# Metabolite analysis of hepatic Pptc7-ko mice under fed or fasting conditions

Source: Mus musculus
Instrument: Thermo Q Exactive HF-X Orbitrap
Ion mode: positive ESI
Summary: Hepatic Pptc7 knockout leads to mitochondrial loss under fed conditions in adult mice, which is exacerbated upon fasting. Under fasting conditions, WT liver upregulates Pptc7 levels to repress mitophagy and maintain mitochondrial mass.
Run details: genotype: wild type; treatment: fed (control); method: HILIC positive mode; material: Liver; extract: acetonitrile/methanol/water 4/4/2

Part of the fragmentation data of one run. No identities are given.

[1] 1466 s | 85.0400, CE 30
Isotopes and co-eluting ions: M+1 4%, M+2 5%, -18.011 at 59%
56.0500 1
57.0341 1
57.0535 1
67.0548 2
85.0401 100

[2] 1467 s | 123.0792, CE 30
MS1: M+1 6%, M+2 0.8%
82.0531 100

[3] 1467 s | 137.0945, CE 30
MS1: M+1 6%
54.0345 20
55.0423 100
68.0500 3
81.0704 4
93.0702 5
95.0607 15
95.0858 4
96.0559 4
109.0644 5
137.0947 56

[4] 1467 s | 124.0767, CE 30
77.9286 11
82.0529 24
83.0563 51
83.0609 100
93.9302 12
109.9964 12

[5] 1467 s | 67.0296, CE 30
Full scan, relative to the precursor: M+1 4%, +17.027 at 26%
67.0297 100
67.0548 1

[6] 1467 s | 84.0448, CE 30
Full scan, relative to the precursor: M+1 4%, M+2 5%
53.0029 1
56.0502 30
84.0449 100

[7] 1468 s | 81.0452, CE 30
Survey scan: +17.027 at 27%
54.0345 100
79.0547 4
81.0452 31

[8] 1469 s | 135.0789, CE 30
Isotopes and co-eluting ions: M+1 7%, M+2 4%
84.0323 10
93.0451 100
94.0529 87
107.0857 3
108.0433 7
135.0791 56

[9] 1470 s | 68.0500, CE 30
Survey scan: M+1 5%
67.0296 1
68.0266 11
68.0330 43
68.0501 100

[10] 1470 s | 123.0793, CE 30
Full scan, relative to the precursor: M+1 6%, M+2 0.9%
82.0530 100

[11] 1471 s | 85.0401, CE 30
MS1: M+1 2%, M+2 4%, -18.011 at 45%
57.0341 1
57.0535 1
67.0548 1
68.0249 1
85.0401 100

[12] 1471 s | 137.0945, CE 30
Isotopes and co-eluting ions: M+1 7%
54.0345 22
55.0423 100
68.0500 3
91.0547 3
93.0702 4
95.0607 13
96.0560 4
137.0947 36

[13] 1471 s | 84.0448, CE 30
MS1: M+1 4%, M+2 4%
53.0028 1
56.0502 33
84.0449 100

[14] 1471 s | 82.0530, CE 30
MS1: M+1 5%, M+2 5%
54.0345 40
55.0377 46
67.0297 21
72.9993 12
82.0530 100

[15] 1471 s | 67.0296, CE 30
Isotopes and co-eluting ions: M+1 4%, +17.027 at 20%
67.0297 100
67.0548 1

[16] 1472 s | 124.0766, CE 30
82.0531 22
83.0563 59
83.0608 100
99.8670 23

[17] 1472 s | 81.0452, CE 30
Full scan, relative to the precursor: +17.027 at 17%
54.0345 100
79.0547 3
81.0452 33

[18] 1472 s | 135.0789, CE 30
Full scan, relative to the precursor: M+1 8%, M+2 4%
68.0374 4
84.0323 9
93.0451 100
94.0529 89
95.0606 4
108.0432 9
135.0789 56

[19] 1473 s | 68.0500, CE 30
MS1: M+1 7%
67.0297 1
68.0267 10
68.0330 43
68.0501 100

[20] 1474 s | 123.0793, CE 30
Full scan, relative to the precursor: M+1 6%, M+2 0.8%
82.0530 100

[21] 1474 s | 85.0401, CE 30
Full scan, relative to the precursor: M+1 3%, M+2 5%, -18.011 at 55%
56.0501 1
57.0341 2
57.0535 1
67.0547 1
85.0401 100

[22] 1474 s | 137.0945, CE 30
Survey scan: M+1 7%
54.0345 22
55.0423 100
68.0500 4
81.0703 4
91.0546 5
93.0703 4
95.0608 13
95.0858 4
96.0559 3
109.0642 4
110.0715 3
137.0948 42

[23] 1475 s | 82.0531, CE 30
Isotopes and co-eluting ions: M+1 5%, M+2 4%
54.0345 23
55.0378 45
62.0526 11
67.0296 17
82.0530 100

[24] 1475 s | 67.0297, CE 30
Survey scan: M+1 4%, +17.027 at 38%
65.0392 1
67.0297 100

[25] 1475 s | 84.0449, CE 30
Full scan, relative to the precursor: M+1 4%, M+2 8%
53.0029 1
56.0502 30
84.0449 100

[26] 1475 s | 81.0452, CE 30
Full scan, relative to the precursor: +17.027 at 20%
54.0345 100
79.0547 4
81.0452 34

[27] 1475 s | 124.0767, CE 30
82.0531 35
83.0563 47
83.0609 100

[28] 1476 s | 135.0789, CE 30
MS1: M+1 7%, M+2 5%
83.0246 3
84.0323 12
93.0451 100
94.0529 79
107.0859 3
108.0433 8
135.0792 55

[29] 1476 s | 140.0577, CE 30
57.0453 4
58.0294 100
69.9930 9
81.0214 43
98.0715 3
99.0318 9
99.0556 28
122.0475 7
140.0579 96

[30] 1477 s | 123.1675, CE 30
82.0531 100

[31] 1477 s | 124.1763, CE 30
82.0531 18
83.0564 51
83.0610 100

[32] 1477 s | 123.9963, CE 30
82.0530 24
83.0309 16
83.0564 60
83.0608 100
121.1191 22

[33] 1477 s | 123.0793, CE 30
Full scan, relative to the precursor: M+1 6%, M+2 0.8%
82.0531 100

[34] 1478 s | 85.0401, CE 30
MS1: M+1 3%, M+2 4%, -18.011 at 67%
57.0342 1
57.0535 1
57.0706 1
67.0548 1
85.0402 100

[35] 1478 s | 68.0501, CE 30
67.0297 1
68.0266 10
68.0331 42
68.0501 100

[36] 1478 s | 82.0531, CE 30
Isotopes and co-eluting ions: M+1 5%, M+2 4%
54.0345 39
55.0378 75
59.0446 16
60.8983 20
67.0297 26
82.0530 100

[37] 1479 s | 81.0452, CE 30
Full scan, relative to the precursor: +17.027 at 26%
54.0346 100
79.0547 3
81.0452 32

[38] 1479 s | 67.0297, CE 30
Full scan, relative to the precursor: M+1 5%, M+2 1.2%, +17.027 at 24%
65.0392 1
67.0297 100

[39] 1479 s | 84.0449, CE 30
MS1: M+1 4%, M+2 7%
56.0502 28
84.0449 100

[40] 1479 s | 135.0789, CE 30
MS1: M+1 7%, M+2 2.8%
84.0323 10
93.0451 100
94.0529 80
107.0858 3
108.0433 6
135.0791 54

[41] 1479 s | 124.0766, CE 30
82.0529 30
83.0564 42
83.0608 100

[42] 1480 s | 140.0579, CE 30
53.0266 5
57.0453 5
58.0294 100
69.9929 10
81.0215 49
99.0317 7
99.0556 31
122.0476 9
140.0580 80

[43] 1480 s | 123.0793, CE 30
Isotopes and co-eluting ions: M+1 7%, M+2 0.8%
82.0531 100

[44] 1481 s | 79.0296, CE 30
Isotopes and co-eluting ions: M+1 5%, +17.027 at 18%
51.0237 5
52.0189 47
53.0029 4
53.0393 20
53.9981 3
63.9983 4
77.0391 11
79.0297 100

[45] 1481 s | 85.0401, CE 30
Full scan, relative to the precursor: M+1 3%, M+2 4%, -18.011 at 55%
57.0341 1
57.0535 1
67.0548 1
85.0401 100

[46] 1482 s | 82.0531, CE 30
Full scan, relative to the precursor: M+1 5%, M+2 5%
54.0345 31
55.0379 82
67.0296 19
82.0530 100

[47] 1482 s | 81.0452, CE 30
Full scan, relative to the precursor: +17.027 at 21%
54.0346 100
79.0548 4
81.0453 33

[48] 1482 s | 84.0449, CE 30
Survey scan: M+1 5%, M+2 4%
53.0029 1
56.0502 28
84.0449 100

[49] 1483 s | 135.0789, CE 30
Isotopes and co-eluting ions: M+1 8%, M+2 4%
84.0323 9
93.0452 100
94.0530 84
107.0858 5
108.0433 9
135.0793 48

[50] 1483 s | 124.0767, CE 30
65.0926 9
82.0530 15
83.0564 65
83.0608 100
86.9039 9
88.8988 10

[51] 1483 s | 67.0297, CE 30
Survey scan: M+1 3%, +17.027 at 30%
65.0393 1
67.0298 100

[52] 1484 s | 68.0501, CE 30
67.0297 1
68.0267 9
68.0331 39
68.0501 100
68.0861 1

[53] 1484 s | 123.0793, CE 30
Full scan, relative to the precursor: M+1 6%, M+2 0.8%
82.0531 100

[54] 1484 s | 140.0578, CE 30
57.0455 4
58.0294 100
69.9930 8
81.0215 29
98.0717 4
99.0318 6
99.0557 32
122.0477 6
140.0580 73

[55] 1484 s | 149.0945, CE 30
65.0392 4
67.0297 100
108.0684 12
121.0286 24
121.0397 7

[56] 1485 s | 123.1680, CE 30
82.0531 100

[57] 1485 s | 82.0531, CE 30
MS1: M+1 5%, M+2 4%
54.0345 39
55.0378 40
67.0297 30
73.0165 12
82.0530 100

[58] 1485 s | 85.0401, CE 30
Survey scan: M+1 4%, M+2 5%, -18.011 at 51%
56.0503 1
57.0342 2
57.0535 1
57.0706 1
67.0548 1
68.0249 1
85.0402 100

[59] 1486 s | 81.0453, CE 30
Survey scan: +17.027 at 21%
54.0346 100
79.0548 4
81.0453 30

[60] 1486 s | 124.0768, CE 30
57.0361 11
61.9496 11
82.0530 45
83.0564 57
83.0609 100
85.8943 16

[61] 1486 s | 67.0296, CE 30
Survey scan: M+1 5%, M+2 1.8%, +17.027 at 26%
65.0392 1
67.0298 100

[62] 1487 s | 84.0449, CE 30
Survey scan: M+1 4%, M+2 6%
53.0029 1
56.0502 28
84.0449 100

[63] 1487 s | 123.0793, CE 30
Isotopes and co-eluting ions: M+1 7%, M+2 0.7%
82.0531 100

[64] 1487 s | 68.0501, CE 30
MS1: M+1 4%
67.0297 1
68.0267 9
68.0331 39
68.0501 100

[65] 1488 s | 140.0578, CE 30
58.0294 100
69.9929 6
81.0214 33
98.0715 3
99.0317 3
99.0556 28
122.0474 5
140.0578 65

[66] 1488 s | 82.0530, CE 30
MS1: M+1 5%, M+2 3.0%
54.0344 45
55.0378 52
67.0296 31
69.0401 15
82.0529 100

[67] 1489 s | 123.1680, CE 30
82.0531 100

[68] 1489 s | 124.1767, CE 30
58.9287 11
74.9203 11
82.0531 23
83.0563 42
83.0609 100

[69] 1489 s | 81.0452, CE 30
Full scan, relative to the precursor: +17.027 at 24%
54.0346 100
79.0548 4
81.0453 33

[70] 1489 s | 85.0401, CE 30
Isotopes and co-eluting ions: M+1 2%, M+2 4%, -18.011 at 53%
56.0501 1
57.0341 2
57.0535 1
57.0705 1
67.0548 1
68.0249 1
85.0401 100

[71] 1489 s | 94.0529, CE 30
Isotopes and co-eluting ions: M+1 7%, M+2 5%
52.0189 59
53.0267 75
54.0345 18
66.0343 3
67.0423 31
68.0375 2
70.0293 13
79.0546 3
83.0243 2
84.0322 8
94.0530 100

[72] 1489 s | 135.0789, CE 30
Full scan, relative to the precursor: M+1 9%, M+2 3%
68.0375 4
83.0245 3
84.0323 12
93.0451 100
94.0529 85
95.0607 4
107.0858 5
108.0433 9
108.0682 3
135.0791 61

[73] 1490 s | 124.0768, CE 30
53.9529 9
82.0530 43
83.0501 13
83.0564 61
83.0608 100
110.0504 9

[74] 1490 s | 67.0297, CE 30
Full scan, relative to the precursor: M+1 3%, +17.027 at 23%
66.9932 1
67.0298 100
67.0548 2
67.0654 1
